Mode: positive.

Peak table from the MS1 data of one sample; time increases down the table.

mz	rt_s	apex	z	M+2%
574.520	1055	4.4e1	-	-
102.129	1055	4.1e1	-	-
691.509	1055	3.8e1	-	-
675.635	1055	3.4e1	-	-
541.553	1055	2.0e1	-	-
530.459	1055	1.9e1	-	-
567.557	1056	3.8e1	-	-
585.496	1056	3.3e1	-	-
147.984	1056	1.5e1	-	-
719.713	1056	2.0e1	-	-
586.512	1057	3.3e1	-	-
141.140	1057	1.7e1	-	-
515.434	1057	1.5e1	-	-
158.964	1057	4.3e1	-	-
558.485	1057	2.7e1	-	-
533.349	1057	2.1e1	-	-
554.560	1058	5.1e1	-	-
615.540	1058	4.6e1	-	-
677.666	1058	3.0e1	-	-
556.570	1058	2.7e1	-	-
135.005	1058	1.8e1	-	-
469.925	1058	1.8e1	-	-
659.619	1058	3.8e1	-	-
430.913	1058	3.5e1	-	-
313.234	1058	3.4e1	-	-
590.543	1059	5.6e1	-	-
674.639	1059	4.3e1	-	-
661.641	1059	2.9e1	-	-
371.289	1059	2.7e1	-	-
750.514	1059	5.3e1	1	-
685.437	1059	4.8e1	-	-
735.537	1059	1.1e1	-	-
467.100	1060	5.6e1	-	-
692.685	1060	5.2e1	-	-
560.503	1060	3.7e1	-	-
522.493	1060	3.6e1	-	-
691.494	1060	2.6e1	-	-
511.499	1060	2.2e1	-	-
731.718	1060	2.0e1	-	-
473.344	1060	1.8e1	-	-
754.673	1060	1.6e1	-	-
541.439	1060	1.4e1	-	-
575.519	1060	5.1e1	-	-
574.528	1060	4.7e1	-	-
615.552	1060	4.2e1	-	-
528.541	1060	2.3e1	-	-
602.559	1061	5.5e1	-	-
684.639	1061	3.8e1	-	-
670.615	1061	3.6e1	-	-
712.661	1061	2.4e1	-	-
678.663	1061	5.5e1	-	-
581.575	1061	5.3e1	-	-
524.515	1061	4.8e1	-	-
629.561	1061	4.6e1	-	-
654.614	1061	4.5e1	-	-
611.623	1061	3.9e1	-	-
657.597	1061	3.4e1	-	-
584.599	1061	3.0e1	-	-
506.465	1061	2.3e1	-	-
357.265	1062	4.2e1	-	-
522.487	1062	3.7e1	-	-
627.539	1062	3.2e1	-	-
584.499	1062	2.6e1	-	-
531.390	1062	2.5e1	-	-
644.588	1062	5.6e1	-	-
658.627	1062	4.6e1	-	-
716.697	1062	3.1e1	-	-
487.374	1062	2.3e1	-	-
676.672	1063	5.4e1	-	-
595.585	1063	5.1e1	-	-
265.963	1063	4.5e1	-	-
635.612	1063	4.3e1	-	-
685.436	1063	3.7e1	-	-
643.583	1063	3.5e1	-	-
547.493	1063	3.5e1	-	-
542.553	1063	2.5e1	-	-
429.315	1063	2.4e1	-	-
380.332	1063	2.0e1	-	-
589.527	1063	4.9e1	-	-
561.503	1063	4.3e1	-	-
649.644	1063	3.9e1	-	-
703.670	1063	2.8e1	-	-
496.472	1063	2.7e1	-	-
491.427	1063	2.5e1	-	-
544.485	1063	2.5e1	-	-
718.576	1063	2.1e1	-	-
492.442	1063	2.1e1	-	-
391.288	1063	1.9e1	-	-
273.172	1063	1.8e1	-	-
526.413	1063	1.5e1	-	-
513.520	1063	1.5e1	-	-
498.394	1063	1.4e1	-	-
551.523	1064	5.2e1	-	-
217.109	1064	3.3e1	-	-
730.723	1064	2.5e1	-	-
498.496	1064	1.9e1	-	-
341.259	1064	1.8e1	-	-
457.348	1064	1.1e1	-	-
663.647	1064	4.7e1	-	-
560.513	1064	4.3e1	-	-
511.488	1064	2.9e1	-	-
603.551	1065	5.1e1	-	-
565.536	1065	5.0e1	-	-
553.542	1065	4.4e1	-	-
663.453	1065	3.9e1	-	-
702.678	1065	3.4e1	-	-
625.652	1065	2.9e1	-	-
574.526	1065	5.2e1	-	-
617.574	1065	5.0e1	-	-
535.497	1065	3.7e1	-	-
508.473	1065	3.2e1	-	-
569.575	1065	3.1e1	-	-
313.239	1065	2.8e1	-	-
717.581	1065	2.1e1	-	-
612.609	1066	4.6e1	-	-
526.532	1066	4.5e1	-	-
619.600	1066	4.3e1	-	-
629.572	1066	3.7e1	-	-
539.524	1066	3.7e1	-	-
558.489	1066	3.4e1	-	-
413.271	1066	3.2e1	-	-
570.470	1066	3.2e1	-	-
741.631	1066	1.1e1	-	-
652.669	1067	5.4e1	-	-
698.641	1067	3.1e1	-	-
385.294	1067	3.0e1	-	-
616.572	1067	5.6e1	-	-
546.494	1067	4.1e1	-	-
525.515	1067	2.3e1	-	-
672.646	1068	4.1e1	-	-
463.812	1069	5.4e1	-	-
528.840	1069	5.4e1	-	-
422.791	1069	5.0e1	-	-
109.521	1069	2.4e1	-	-
475.716	1070	3.0e1	-	-
180.965	1070	2.9e1	-	-
163.991	1070	2.0e1	-	-
158.004	1071	4.9e1	-	-
215.896	1071	2.0e1	-	-
387.813	1071	2.0e1	-	-
139.466	1071	2.0e1	-	-
404.795	1072	2.0e1	-	-
315.820	1072	1.6e1	-	-
125.964	1072	2.5e1	-	-
493.709	1072	1.2e1	-	-
133.929	1073	3.2e1	-	-
212.889	1073	2.5e1	-	-
353.834	1073	5.5e1	-	-
286.882	1073	3.6e1	-	-
126.964	1073	3.1e1	-	-
217.868	1073	3.0e1	-	-
397.752	1073	2.1e1	-	-
174.958	1074	3.6e1	-	-
320.879	1074	2.3e1	-	-
293.860	1075	3.6e1	-	-
127.965	1075	1.7e1	-	-
365.768	1075	9.1e0	-	-
156.965	1075	3.9e1	-	-
301.896	1075	2.6e1	-	-
102.014	1075	1.7e1	-	-
140.958	1076	2.8e1	-	-
130.014	1076	2.2e1	-	-
129.960	1076	1.9e1	-	-
145.933	1076	4.6e1	-	-
259.887	1077	3.9e1	-	-
109.021	1077	2.3e1	-	-
300.895	1077	2.3e1	-	-
151.953	1077	2.0e1	-	-
125.968	1077	2.0e1	-	-
110.520	1077	3.1e1	-	-
276.896	1077	2.1e1	-	-
454.776	1077	1.4e1	-	-
125.468	1077	8.1e0	-	-
102.011	1078	1.4e1	-	-
136.460	1078	1.2e1	-	-
208.937	1078	1.2e1	-	-
122.964	1078	1.0e1	-	-
185.990	1078	1.0e1	-	-
304.893	1078	4.5e1	-	-
201.002	1078	2.7e1	-	-
318.799	1078	2.0e1	-	-
273.885	1078	1.5e1	-	-
148.466	1078	9.1e0	-	-
262.859	1079	3.0e1	-	-
525.709	1079	2.3e1	-	-
137.990	1079	1.9e1	-	-
100.507	1079	1.8e1	-	-
163.989	1079	1.6e1	-	-
109.018	1079	1.4e1	-	-
593.655	1079	1.1e1	-	-
256.897	1079	2.5e1	-	-
130.010	1079	2.0e1	-	-
124.956	1079	1.7e1	-	-
187.964	1079	1.6e1	-	-
260.880	1080	3.7e1	-	-
597.656	1080	2.0e1	-	-
136.463	1080	1.4e1	-	-
392.796	1080	1.0e1	-	-
513.818	1080	8.1e0	-	-
127.454	1080	1.6e1	-	-
204.964	1080	1.0e1	-	-
145.981	1080	8.2e0	-	-
138.993	1081	1.5e1	-	-
421.804	1081	1.5e1	-	-
103.961	1081	1.1e1	-	-
113.894	1081	8.0e0	-	-
512.812	1081	3.1e1	-	-
301.890	1081	1.9e1	-	-
206.435	1081	1.3e1	-	-
296.832	1081	8.1e0	-	-
245.851	1081	7.1e0	-	-
256.893	1082	3.4e1	-	-
361.788	1082	1.6e1	-	-
273.894	1082	8.1e0	-	-
479.723	1082	8.1e0	-	-
100.008	1082	7.1e0	-	-
406.785	1083	1.9e1	1	-
305.895	1083	1.6e1	-	-
376.796	1083	8.0e0	-	-
140.959	1083	2.2e1	-	-
155.989	1083	2.0e1	-	-
256.897	1085	3.0e1	-	-
129.953	1085	9.1e0	-	-
105.962	1085	9.1e0	-	-
714.545	1085	8.1e0	-	-
275.890	1086	4.6e1	-	-
102.016	1086	1.7e1	-	-
478.729	1086	1.4e1	-	-
180.987	1086	9.1e0	-	-
332.790	1086	7.1e0	-	-
318.799	1086	2.6e1	-	-
509.721	1086	2.3e1	-	-
262.862	1086	1.9e1	-	-
480.708	1087	2.7e1	-	-
392.775	1087	7.1e0	-	-
115.970	1087	5.0e1	-	-
109.024	1087	1.3e1	-	-
642.636	1087	9.1e0	-	-
151.951	1087	9.1e0	-	-
149.957	1088	1.9e1	-	-
238.375	1088	1.3e1	-	-
131.972	1088	1.9e1	-	-
102.009	1088	1.2e1	-	-
294.842	1088	7.1e0	-	-
364.789	1089	1.4e1	-	-
143.962	1089	4.5e1	-	-
158.003	1089	2.4e1	-	-
193.927	1089	1.1e1	-	-
127.456	1090	9.1e0	-	-
305.888	1090	1.8e1	-	-
218.868	1090	1.7e1	-	-
509.716	1091	2.4e1	-	-
299.897	1091	1.0e1	-	-
435.724	1091	9.1e0	-	-
108.963	1091	1.5e1	-	-
129.950	1091	1.1e1	-	-
581.646	1091	8.1e0	-	-
464.714	1092	8.1e0	-	-
480.718	1093	1.9e1	-	-
171.990	1093	1.5e1	-	-
135.949	1093	7.1e0	-	-
117.938	1093	2.6e1	-	-
264.875	1093	1.0e1	-	-
306.904	1093	1.0e1	-	-
509.723	1094	2.6e1	-	-
453.786	1094	2.4e1	-	-
171.995	1094	1.6e1	-	-
110.516	1094	7.1e0	-	-
140.957	1094	2.4e1	-	-
247.868	1094	2.2e1	-	-
112.962	1095	3.1e1	-	-
184.984	1095	1.7e1	-	-
218.870	1095	1.6e1	-	-
247.952	1095	7.1e0	-	-
259.890	1095	3.9e1	-	-
406.796	1095	1.3e1	-	-
316.793	1095	7.1e0	-	-
114.969	1096	5.1e1	-	-
276.902	1096	2.0e1	-	-
101.967	1096	9.1e0	-	-
110.524	1096	9.1e0	-	-
149.955	1096	1.5e1	-	-
169.976	1096	1.4e1	-	-
305.898	1096	1.3e1	-	-
552.647	1096	8.1e0	-	-
135.944	1098	1.4e1	-	-
143.961	1098	4.6e1	-	-
137.970	1098	1.2e1	-	-
105.964	1098	8.1e0	-	-
111.971	1099	5.4e1	-	-
186.957	1099	5.0e1	-	-
144.984	1099	8.1e0	-	-
153.945	1099	7.1e0	-	-
480.720	1100	1.6e1	-	-
131.973	1100	1.6e1	-	-
145.928	1101	3.1e1	-	-
155.983	1101	8.1e0	-	-
262.864	1103	1.7e1	-	-
193.922	1104	1.6e1	-	-
140.994	1104	1.2e1	-	-
100.510	1104	1.0e1	-	-
135.948	1104	2.4e1	-	-
112.959	1104	1.8e1	-	-
124.959	1104	7.1e0	-	-
159.972	1105	4.4e1	-	-
235.871	1106	1.7e1	-	-
453.782	1106	1.5e1	-	-
138.979	1107	9.1e0	-	-
131.937	1107	1.0e1	-	-
125.967	1107	1.0e1	-	-
110.017	1108	1.5e1	-	-
103.955	1108	7.1e0	-	-
146.941	1108	2.1e1	-	-
217.858	1108	1.2e1	-	-
107.958	1108	8.1e0	-	-
143.960	1109	4.8e1	-	-
102.012	1110	9.1e0	-	-
126.968	1110	8.1e0	-	-
114.967	1110	2.5e1	-	-
217.862	1110	1.2e1	-	-
130.011	1110	7.1e0	-	-
156.966	1111	9.1e0	-	-
131.968	1112	9.1e0	-	-
244.871	1113	1.0e1	-	-
125.964	1114	8.1e0	-	-
101.964	1114	8.1e0	-	-
145.931	1115	4.6e1	-	-
287.891	1115	1.3e1	-	-
244.863	1115	8.1e0	-	-
145.964	1116	1.3e1	-	-
258.886	1117	4.7e1	-	-
263.867	1117	2.8e1	-	-
453.778	1117	1.9e1	-	-
114.969	1118	3.4e1	-	-
241.890	1119	2.3e1	-	-
145.936	1119	5.4e1	-	-
111.026	1119	9.1e0	-	-
408.787	1120	1.9e1	-	-
137.963	1120	9.2e0	-	-
156.967	1121	9.2e0	-	-
139.028	1121	7.1e0	-	-
140.960	1121	7.1e0	-	-
143.963	1122	4.4e1	-	-
142.962	1122	3.3e1	-	-
146.936	1122	2.6e1	-	-
107.952	1122	2.2e1	-	-
100.932	1122	2.1e1	-	-
145.931	1123	3.8e1	-	-
262.862	1123	1.6e1	-	-
246.864	1124	2.9e1	-	-
114.974	1124	1.3e1	-	-
235.868	1124	1.3e1	-	-
163.938	1124	1.2e1	-	-
107.955	1124	2.4e1	-	-
186.956	1125	3.6e1	-	-
241.889	1125	2.0e1	-	-
142.964	1127	4.6e1	-	-
143.960	1127	3.9e1	-	-
146.942	1128	3.4e1	-	-
116.956	1129	7.3e0	-	-
117.936	1130	4.9e1	-	-
112.956	1130	1.3e1	-	-
111.971	1130	1.1e1	-	-
107.951	1131	2.3e1	-	-
100.932	1131	2.2e1	-	-
195.907	1132	9.6e0	-	-
163.944	1133	1.6e1	-	-
146.937	1134	2.4e1	-	-
102.014	1134	1.1e1	-	-
130.968	1135	3.8e1	-	-
241.880	1135	1.3e1	-	-
114.961	1136	2.2e1	-	-
246.867	1137	2.2e1	-	-
145.932	1138	4.4e1	-	-
140.951	1138	8.1e0	-	-
263.862	1139	2.7e1	-	-
135.947	1139	3.4e1	-	-
159.970	1139	2.2e1	-	-
246.870	1140	1.5e1	-	-
107.953	1141	2.4e1	-	-
262.852	1141	1.2e1	-	-
135.946	1143	3.3e1	-	-
163.941	1143	1.3e1	-	-
100.936	1143	1.6e1	-	-
111.027	1144	9.1e0	-	-
281.051	1146	1.0e1	-	-
145.935	1148	5.2e1	-	-
163.944	1148	1.8e1	-	-
235.876	1148	9.1e0	-	-
139.025	1148	8.1e0	-	-
156.968	1148	8.1e0	-	-
143.961	1149	3.5e1	-	-
116.948	1150	8.1e0	-	-
408.793	1151	1.4e1	-	-
107.952	1151	2.2e1	-	-
139.966	1151	2.0e1	-	-
195.913	1152	8.1e0	-	-
115.966	1152	7.7e0	-	-
146.940	1154	2.1e1	-	-
114.971	1154	1.2e1	-	-
111.970	1154	1.0e1	-	-
107.949	1155	1.7e1	-	-
262.850	1155	1.3e1	-	-
195.914	1155	1.2e1	-	-
139.965	1158	1.5e1	-	-
186.958	1160	2.5e1	-	-
303.891	1161	7.1e0	-	-
112.951	1161	9.1e0	-	-
135.948	1162	4.0e1	-	-
246.870	1162	1.1e1	-	-
107.952	1163	3.0e1	-	-
106.994	1165	9.1e0	-	-
